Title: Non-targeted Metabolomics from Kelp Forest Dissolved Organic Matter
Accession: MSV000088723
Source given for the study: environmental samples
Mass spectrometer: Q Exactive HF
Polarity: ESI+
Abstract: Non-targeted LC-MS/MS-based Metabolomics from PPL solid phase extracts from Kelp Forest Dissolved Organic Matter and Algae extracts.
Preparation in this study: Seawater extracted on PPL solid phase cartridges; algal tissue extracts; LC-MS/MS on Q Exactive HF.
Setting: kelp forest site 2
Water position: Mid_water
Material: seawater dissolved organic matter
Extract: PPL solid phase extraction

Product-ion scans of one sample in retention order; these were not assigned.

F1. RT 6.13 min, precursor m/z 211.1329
71.050 [15] 95.086 [13] 111.044 [16]
123.081 [100] 125.096 [18] 151.075 [11]
151.112 [22] 153.091 [70] 165.128 [14]
211.131 [80]

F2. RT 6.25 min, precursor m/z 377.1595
121.065 [69] 173.096 [70] 197.132 [71]
211.112 [83] 215.106 [86] 225.127 [74]
239.106 [79] 257.117 [79] 271.132 [100]
285.148 [74]

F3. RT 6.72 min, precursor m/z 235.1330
105.070 [46] 119.086 [72] 133.101 [63]
147.081 [47] 147.117 [56] 161.096 [53]
175.075 [72] 175.112 [90] 189.127 [51]
235.132 [100]

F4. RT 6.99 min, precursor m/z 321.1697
107.086 [31] 145.102 [29] 159.081 [29]
159.117 [32] 173.096 [28] 187.112 [31]
201.092 [28] 201.128 [30] 215.142 [31]
321.167 [100]

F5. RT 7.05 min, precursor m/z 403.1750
74.097 [54] 107.086 [29] 109.065 [23]
119.086 [23] 121.102 [26] 135.081 [24]
145.101 [25] 183.116 [22] 325.180 [22]
403.170 [100]

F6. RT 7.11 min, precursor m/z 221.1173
105.070 [59] 119.086 [86] 133.101 [78]
147.081 [48] 147.117 [64] 161.060 [70]
161.096 [100] 161.132 [44] 175.112 [46]
221.115 [75]

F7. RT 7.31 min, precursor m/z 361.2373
72.081 [25] 81.070 [39] 107.086 [28]
119.086 [21] 121.102 [25] 133.101 [29]
159.117 [21] 175.111 [21] 297.222 [25]
361.240 [100]

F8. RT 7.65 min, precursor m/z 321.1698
81.070 [22] 107.086 [32] 119.086 [23]
145.101 [22] 159.117 [32] 173.096 [24]
201.127 [28] 215.143 [27] 275.164 [22]
321.168 [100]

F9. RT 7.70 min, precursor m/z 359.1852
105.070 [22] 119.086 [23] 157.102 [22]
189.091 [23] 225.127 [27] 239.144 [24]
281.153 [23] 299.164 [26] 341.175 [27]
359.184 [100]

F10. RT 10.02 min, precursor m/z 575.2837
57.071 [5] 74.097 [6] 89.060 [10]
107.086 [5] 142.939 [5] 224.979 [5]
299.160 [11] 424.701 [5] 455.333 [15]
575.283 [100]

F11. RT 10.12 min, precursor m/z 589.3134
83.011 [7] 111.042 [5] 112.050 [3]
127.037 [10] 142.060 [3] 155.068 [10]
171.063 [10] 215.090 [2] 243.121 [4]
589.314 [100]

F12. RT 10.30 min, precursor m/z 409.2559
57.071 [8] 69.071 [11] 74.097 [14]
81.070 [11] 107.086 [8] 137.131 [6]
220.013 [11] 318.177 [7] 409.255 [100]

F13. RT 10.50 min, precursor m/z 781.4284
83.011 [7] 111.042 [13] 127.037 [13]
155.068 [15] 171.063 [14] 199.094 [7]
215.089 [4] 243.120 [10] 331.173 [7]
781.428 [100]

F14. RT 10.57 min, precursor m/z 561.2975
74.097 [13] 220.838 [6] 337.156 [4]
367.164 [3] 384.096 [2] 413.187 [9]
428.213 [15] 441.201 [3] 456.230 [5]
561.296 [100]

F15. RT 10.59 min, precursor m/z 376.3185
74.097 [14] 97.118 [4] 218.208 [22]
284.913 [5] 376.320 [100]

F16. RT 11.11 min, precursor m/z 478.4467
57.071 [11] 74.097 [100] 88.124 [5]
95.085 [5]

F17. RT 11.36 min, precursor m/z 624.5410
57.071 [10] 74.097 [100] 89.060 [5]
185.154 [33]

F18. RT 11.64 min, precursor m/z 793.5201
57.071 [5] 74.097 [38] 217.844 [8]
217.868 [19] 273.835 [4] 303.334 [9]
335.165 [100] 341.935 [4] 376.191 [12]
595.266 [4]

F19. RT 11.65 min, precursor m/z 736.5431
57.071 [14] 74.097 [100] 217.909 [11]
303.336 [3] 383.141 [5] 439.202 [5]
495.266 [7] 551.330 [4]

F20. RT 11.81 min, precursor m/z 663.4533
57.071 [26] 251.046 [5] 303.313 [5]
327.078 [41] 383.141 [51] 439.203 [59]
495.266 [100] 551.328 [39] 607.388 [9]
663.461 [5]

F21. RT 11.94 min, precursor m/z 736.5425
57.071 [13] 74.097 [100] 216.978 [16]
303.314 [4] 383.141 [5] 439.203 [7]
495.268 [12] 551.324 [5] 607.383 [5]
736.534 [3]

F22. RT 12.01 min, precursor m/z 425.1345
74.097 [4] 119.145 [3] 218.022 [6]
218.048 [10] 303.325 [6] 357.147 [100]
357.198 [4] 398.171 [4]

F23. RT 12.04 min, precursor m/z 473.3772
57.070 [6] 74.097 [100] 303.320 [5]

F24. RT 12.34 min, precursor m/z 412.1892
74.097 [12] 129.988 [12] 303.310 [9]
371.163 [100]

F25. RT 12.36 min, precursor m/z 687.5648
74.097 [9] 85.989 [4] 216.786 [9]
216.811 [22] 241.114 [4] 303.326 [9]
405.308 [14] 431.325 [9] 521.603 [4]
687.565 [100]

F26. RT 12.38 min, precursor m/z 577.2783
129.988 [9] 142.939 [47] 457.329 [75]
577.279 [100]

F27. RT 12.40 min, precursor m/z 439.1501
74.097 [3] 95.034 [3] 217.249 [17]
303.310 [4] 303.342 [4] 371.163 [100]
412.188 [5]

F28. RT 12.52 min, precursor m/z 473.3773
57.071 [6] 74.097 [100] 218.258 [11]

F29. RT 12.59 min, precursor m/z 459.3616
51.895 [5] 57.071 [5] 74.097 [100]
80.948 [8] 90.977 [7] 129.988 [23]
158.964 [5] 216.880 [42] 303.328 [15]

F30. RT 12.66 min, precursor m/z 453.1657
61.003 [5] 216.858 [37] 303.318 [10]
385.130 [6] 385.179 [100]

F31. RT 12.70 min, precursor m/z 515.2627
93.976 [4] 142.938 [19] 217.885 [21]
340.126 [5] 395.313 [8] 515.262 [100]

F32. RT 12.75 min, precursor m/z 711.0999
90.977 [7] 158.964 [4] 217.101 [13]
303.337 [4] 371.163 [100] 371.216 [4]
412.191 [5] 439.150 [25]

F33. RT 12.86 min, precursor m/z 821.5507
60.024 [4] 74.097 [39] 179.139 [5]
273.883 [4] 303.333 [13] 349.132 [5]
349.181 [100] 369.151 [5] 390.205 [11]

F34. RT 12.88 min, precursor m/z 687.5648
155.990 [5] 164.209 [4] 303.305 [6]
303.339 [10] 339.121 [9] 371.161 [6]
405.303 [9] 431.324 [14] 667.018 [6]
687.565 [100]

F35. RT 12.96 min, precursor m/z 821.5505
60.890 [5] 74.097 [38] 123.999 [7]
201.926 [7] 219.793 [18] 303.339 [8]
349.181 [100] 384.260 [6] 390.208 [14]

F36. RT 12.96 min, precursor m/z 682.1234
62.982 [5] 74.097 [14] 90.977 [4]
129.987 [14] 303.335 [4] 371.112 [8]
371.163 [100] 373.132 [5] 439.152 [8]
557.182 [5]

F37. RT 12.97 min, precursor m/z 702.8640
90.977 [73] 158.964 [65] 226.951 [100]
371.163 [18] 555.569 [5] 564.200 [5]

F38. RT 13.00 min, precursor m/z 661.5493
74.097 [9] 165.173 [5] 220.008 [21]
335.842 [6] 405.308 [29] 661.551 [100]

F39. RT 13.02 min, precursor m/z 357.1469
61.976 [5] 281.789 [5] 357.147 [100]

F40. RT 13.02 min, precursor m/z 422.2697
54.047 [6] 57.071 [7] 73.994 [5]
74.097 [100] 82.945 [7] 90.977 [18]
186.077 [6] 219.038 [18] 349.179 [12]
368.032 [7]

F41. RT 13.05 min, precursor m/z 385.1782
216.878 [21] 216.904 [6] 303.325 [9]
327.242 [5] 385.180 [100]

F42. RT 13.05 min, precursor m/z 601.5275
74.096 [5] 168.885 [4] 217.183 [13]
217.209 [15] 278.820 [4] 283.209 [5]
303.337 [8] 569.499 [15] 601.527 [100]

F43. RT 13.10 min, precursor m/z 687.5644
108.948 [4] 181.079 [4] 303.332 [9]
405.310 [12] 431.322 [11] 687.564 [100]

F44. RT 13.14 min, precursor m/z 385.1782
130.906 [4] 218.785 [13] 256.959 [5]
303.324 [7] 385.180 [100]

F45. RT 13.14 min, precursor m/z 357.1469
303.314 [12] 357.147 [100]

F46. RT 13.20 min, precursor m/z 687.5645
219.807 [12] 405.308 [19] 431.324 [14]
646.883 [5] 687.565 [100]

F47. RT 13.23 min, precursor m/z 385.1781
183.891 [5] 303.331 [16] 385.179 [100]

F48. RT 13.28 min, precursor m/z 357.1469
88.918 [6] 160.078 [6] 271.812 [6]
303.335 [11] 357.146 [100]

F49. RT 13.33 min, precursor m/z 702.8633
90.977 [77] 158.964 [62] 226.952 [100]
362.928 [7] 371.162 [8] 599.268 [3]
658.803 [3]

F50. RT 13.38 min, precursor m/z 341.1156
56.963 [5] 64.978 [5] 122.844 [5]
214.864 [5] 341.116 [100]

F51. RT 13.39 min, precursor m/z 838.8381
90.977 [51] 129.987 [5] 158.964 [50]
226.952 [100] 279.239 [5] 294.942 [7]
362.925 [19] 371.161 [9] 430.914 [5]
505.411 [5]

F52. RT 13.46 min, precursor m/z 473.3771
57.071 [7] 74.097 [100] 217.823 [14]
231.041 [4]

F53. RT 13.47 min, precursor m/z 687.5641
74.097 [5] 128.032 [4] 218.128 [17]
303.335 [5] 338.715 [3] 354.746 [4]
405.307 [12] 431.324 [13] 687.566 [100]

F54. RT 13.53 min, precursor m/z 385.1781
74.097 [7] 216.880 [9] 216.905 [21]
303.327 [8] 385.178 [100]

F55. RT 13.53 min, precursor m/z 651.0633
74.097 [5] 90.977 [21] 142.939 [18]
158.964 [7] 226.951 [4] 311.126 [100]
352.153 [4] 379.115 [24] 447.103 [4]

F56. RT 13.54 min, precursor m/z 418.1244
62.982 [20] 129.988 [23] 142.939 [51]
311.126 [100] 352.151 [6]

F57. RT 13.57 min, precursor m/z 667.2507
90.977 [7] 142.939 [45] 216.936 [36]
232.065 [7] 287.060 [5] 303.321 [10]
311.126 [100] 357.219 [7] 599.265 [5]
599.441 [12]

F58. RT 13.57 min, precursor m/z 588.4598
134.032 [5] 157.053 [5] 303.323 [11]
348.249 [18] 588.460 [100]

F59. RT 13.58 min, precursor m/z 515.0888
90.977 [11] 142.939 [25] 158.964 [3]
217.839 [3] 217.864 [7] 311.126 [100]
352.153 [5] 379.114 [7]

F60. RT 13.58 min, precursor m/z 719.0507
90.977 [29] 142.939 [16] 158.125 [4]
158.964 [16] 261.925 [6] 311.126 [100]
352.151 [8] 371.163 [43] 379.114 [30]
447.101 [9]

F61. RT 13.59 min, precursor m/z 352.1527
67.035 [3] 80.948 [4] 90.977 [5]
142.939 [77] 226.106 [3] 303.321 [4]
311.085 [5] 311.126 [100] 352.152 [7]

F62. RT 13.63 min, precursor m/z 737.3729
74.097 [13] 81.928 [5] 122.131 [3]
124.978 [3] 206.018 [3] 251.283 [3]
303.322 [3] 617.423 [24] 630.582 [3]
737.373 [100]

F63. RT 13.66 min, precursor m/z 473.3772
57.071 [6] 74.097 [100] 142.939 [5]
223.899 [7]

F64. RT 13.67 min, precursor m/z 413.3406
57.071 [7] 62.982 [4] 74.097 [100]
100.943 [3] 148.843 [4] 149.131 [4]
217.833 [11] 217.859 [8] 303.340 [6]
372.167 [17]

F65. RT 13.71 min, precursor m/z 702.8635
90.977 [68] 129.988 [3] 158.964 [58]
226.952 [100]

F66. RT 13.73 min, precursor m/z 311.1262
83.974 [5] 142.939 [100] 158.960 [5]
175.034 [5] 212.783 [5] 216.940 [37]
303.336 [9] 311.126 [43]

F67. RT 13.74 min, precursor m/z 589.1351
80.948 [81] 142.939 [100] 303.338 [4]
347.254 [19] 385.179 [11] 405.215 [4]
449.195 [17] 485.173 [5] 521.146 [14]

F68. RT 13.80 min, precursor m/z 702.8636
89.060 [4] 90.977 [71] 129.987 [6]
158.964 [55] 218.239 [9] 226.952 [100]
303.320 [3] 362.925 [5] 371.161 [3]

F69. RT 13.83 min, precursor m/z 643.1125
74.097 [12] 90.977 [11] 142.939 [3]
371.163 [100] 371.216 [6] 439.151 [12]
495.731 [3] 575.235 [5]

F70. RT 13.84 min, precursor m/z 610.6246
58.958 [4] 74.097 [21] 128.034 [4]
281.295 [24] 282.279 [100] 299.304 [22]
348.371 [4] 537.536 [5]

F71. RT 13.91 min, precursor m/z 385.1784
56.954 [4] 56.970 [4] 74.097 [8]
217.193 [4] 219.226 [5] 272.806 [4]
303.326 [11] 385.179 [100]

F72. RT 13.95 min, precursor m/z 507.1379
90.977 [39] 158.964 [3] 217.016 [17]
220.936 [5] 303.325 [7] 371.163 [100]
412.190 [5] 438.155 [4] 443.154 [4]

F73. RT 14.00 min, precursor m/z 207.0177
115.964 [100] 116.972 [8] 133.975 [35]
156.991 [8] 165.991 [3] 184.002 [13]

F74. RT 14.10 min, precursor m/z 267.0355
73.047 [100] 91.058 [85] 95.086 [12]
211.028 [12] 225.043 [12] 229.002 [32]
252.194 [12] 252.984 [29] 265.021 [24]
267.033 [15]

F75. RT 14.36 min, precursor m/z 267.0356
73.047 [100] 91.058 [99] 211.027 [6]
227.022 [14] 229.001 [37] 248.990 [7]
251.004 [7] 252.983 [28] 265.020 [25]
267.035 [22]

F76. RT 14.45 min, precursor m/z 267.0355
73.047 [100] 91.058 [100] 227.021 [10]
229.001 [35] 247.011 [6] 248.988 [6]
251.004 [7] 252.984 [25] 265.020 [24]
267.034 [20]

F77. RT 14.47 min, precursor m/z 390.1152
58.926 [5] 283.030 [100] 285.046 [62]
301.042 [7] 303.336 [6]

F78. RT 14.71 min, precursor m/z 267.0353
73.047 [100] 91.058 [90] 227.023 [14]
229.001 [38] 247.013 [5] 248.990 [6]
251.004 [7] 252.983 [28] 265.019 [25]
267.035 [21]

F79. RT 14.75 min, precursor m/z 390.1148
266.999 [7] 267.033 [4] 269.015 [5]
283.030 [100] 285.010 [4] 285.046 [59]
301.041 [10]

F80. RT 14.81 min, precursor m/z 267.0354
73.047 [100] 91.058 [86] 225.043 [6]
227.023 [10] 229.002 [39] 247.011 [5]
251.004 [8] 252.983 [24] 265.020 [23]
267.035 [22]

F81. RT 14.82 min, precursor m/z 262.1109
73.047 [47] 91.058 [49] 208.913 [4]
221.084 [9] 222.137 [3] 239.095 [100]

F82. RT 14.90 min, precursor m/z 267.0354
73.047 [100] 91.058 [95] 211.027 [6]
227.022 [12] 229.001 [37] 247.011 [7]
251.005 [9] 252.983 [29] 265.020 [24]
267.035 [22]

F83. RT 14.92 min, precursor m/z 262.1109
73.047 [47] 75.090 [3] 91.058 [57]
115.872 [3] 201.954 [3] 220.916 [4]
221.084 [13] 239.095 [100] 244.239 [3]

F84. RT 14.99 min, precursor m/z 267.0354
73.047 [100] 91.058 [91] 225.043 [7]
227.022 [12] 229.001 [37] 247.012 [7]
251.003 [7] 252.983 [29] 265.019 [21]
267.035 [23]

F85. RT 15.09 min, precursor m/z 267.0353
73.047 [100] 91.058 [94] 225.043 [6]
227.022 [10] 229.002 [34] 247.012 [7]
251.004 [9] 252.983 [26] 265.020 [24]
267.035 [21]

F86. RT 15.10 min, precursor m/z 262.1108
73.047 [52] 91.058 [62] 221.084 [10]
239.095 [100]

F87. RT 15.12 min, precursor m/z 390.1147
60.005 [3] 218.802 [11] 267.002 [6]
267.036 [4] 269.013 [7] 283.031 [100]
285.010 [6] 285.046 [60] 301.041 [8]
321.730 [3]

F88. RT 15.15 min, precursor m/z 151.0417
67.030 [48] 68.033 [52] 69.058 [96]
82.053 [56] 95.086 [65] 109.065 [45]
109.101 [51] 110.080 [59] 123.080 [68]
151.041 [100]

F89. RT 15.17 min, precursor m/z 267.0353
73.047 [100] 91.058 [88] 211.028 [6]
225.044 [6] 227.022 [10] 229.001 [36]
251.005 [8] 252.983 [28] 265.019 [20]
267.035 [23]

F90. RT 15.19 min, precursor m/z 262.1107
73.047 [50] 91.058 [55] 219.781 [10]
221.085 [11] 239.095 [100]

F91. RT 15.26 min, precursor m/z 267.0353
73.047 [100] 91.058 [91] 225.042 [6]
227.022 [12] 229.001 [38] 247.013 [6]
251.004 [7] 252.983 [24] 265.020 [24]
267.035 [23]

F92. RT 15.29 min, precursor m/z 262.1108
73.047 [49] 91.058 [50] 96.986 [3]
219.775 [8] 221.085 [9] 239.095 [100]

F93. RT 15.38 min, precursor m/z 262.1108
73.047 [50] 91.058 [53] 219.768 [6]
219.789 [6] 221.086 [10] 239.095 [100]
247.207 [4]

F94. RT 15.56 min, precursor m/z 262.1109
73.047 [45] 91.058 [51] 219.770 [6]
221.085 [8] 239.095 [100]

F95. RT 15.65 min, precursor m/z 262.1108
73.047 [52] 91.058 [56] 188.966 [3]
208.266 [3] 219.760 [4] 219.783 [8]
221.085 [9] 239.095 [100]

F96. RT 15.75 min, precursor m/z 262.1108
73.047 [46] 91.058 [42] 219.758 [4]
219.780 [8] 221.085 [7] 239.095 [100]

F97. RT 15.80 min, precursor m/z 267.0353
73.047 [100] 91.058 [91] 225.042 [5]
227.022 [10] 229.001 [37] 247.011 [7]
251.004 [10] 252.983 [26] 265.020 [22]
267.035 [26]

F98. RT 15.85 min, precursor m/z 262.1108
73.047 [40] 91.058 [52] 219.770 [8]
221.085 [8] 239.067 [3] 239.095 [100]

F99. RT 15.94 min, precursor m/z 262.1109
73.047 [44] 91.058 [52] 220.268 [7]
221.085 [10] 239.095 [100]

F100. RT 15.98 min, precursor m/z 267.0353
73.047 [100] 91.058 [94] 211.027 [6]
225.043 [6] 227.022 [11] 229.001 [36]
251.004 [7] 252.984 [26] 265.020 [22]
267.035 [22]

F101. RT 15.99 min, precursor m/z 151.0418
67.055 [49] 69.058 [51] 73.047 [45]
81.070 [41] 93.054 [51] 95.086 [75]
100.936 [70] 109.102 [47] 123.080 [52]
151.042 [100]
